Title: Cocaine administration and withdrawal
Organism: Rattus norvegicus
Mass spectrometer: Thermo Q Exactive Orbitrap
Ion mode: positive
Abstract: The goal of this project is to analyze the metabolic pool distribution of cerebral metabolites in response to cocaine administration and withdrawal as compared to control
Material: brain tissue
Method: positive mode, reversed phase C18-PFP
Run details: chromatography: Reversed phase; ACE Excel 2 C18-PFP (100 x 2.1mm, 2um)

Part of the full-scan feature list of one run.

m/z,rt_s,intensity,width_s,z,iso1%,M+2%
239.2,351,3.3e4,13,-,-,-
698.3,351,3.2e4,6,-,-,-
673.6,351,2.9e4,5,-,-,-
210.2,351,2.9e4,12,-,-,-
589.5,351,2.7e4,4,-,-,-
369.4,351,1.2e5,19,-,-,-
377.0,351,7.2e4,2,-,-,-
374.9,351,5.6e4,3,-,-,-
284.3,351,4.9e4,2,1,33,-
809.7,351,4.2e4,4,-,-,-
600.6,351,4.1e4,5,1,53,-
405.8,351,4.1e4,3,-,-,-
591.4,351,4.0e4,7,-,-,-
634.3,351,3.9e4,3,1,64,-
374.1,351,3.8e4,3,-,-,-
903.8,351,3.7e4,6,-,-,-
466.5,351,3.7e4,3,-,-,-
582.3,351,3.4e4,5,1,47,-
193.1,351,3.3e4,28,-,-,-
602.4,351,3.2e4,5,-,-,-
645.6,351,2.9e4,5,-,-,-
631.5,351,2.8e4,4,-,-,-
870.5,352,1.1e5,23,-,-,-
815.7,352,7.2e4,3,1,46,-
610.3,352,6.8e4,23,-,-,-
160.4,352,4.7e4,5,-,-,-
397.3,352,3.7e4,2,-,-,-
896.6,352,3.7e4,6,-,-,-
593.7,352,3.3e4,5,-,-,-
758.5,352,3.3e4,4,1,54,-
879.7,352,3.3e4,5,-,-,-
698.8,352,3.2e4,3,-,-,-
895.8,352,3.1e4,5,-,-,-
793.3,352,3.0e4,2,-,-,-
608.4,352,1.2e5,20,1,60,-
417.2,352,7.4e4,2,-,-,-
665.4,352,4.4e4,3,-,-,-
768.5,352,4.0e4,8,-,-,-
387.4,352,3.2e4,3,-,-,-
795.3,352,3.0e4,7,-,-,-
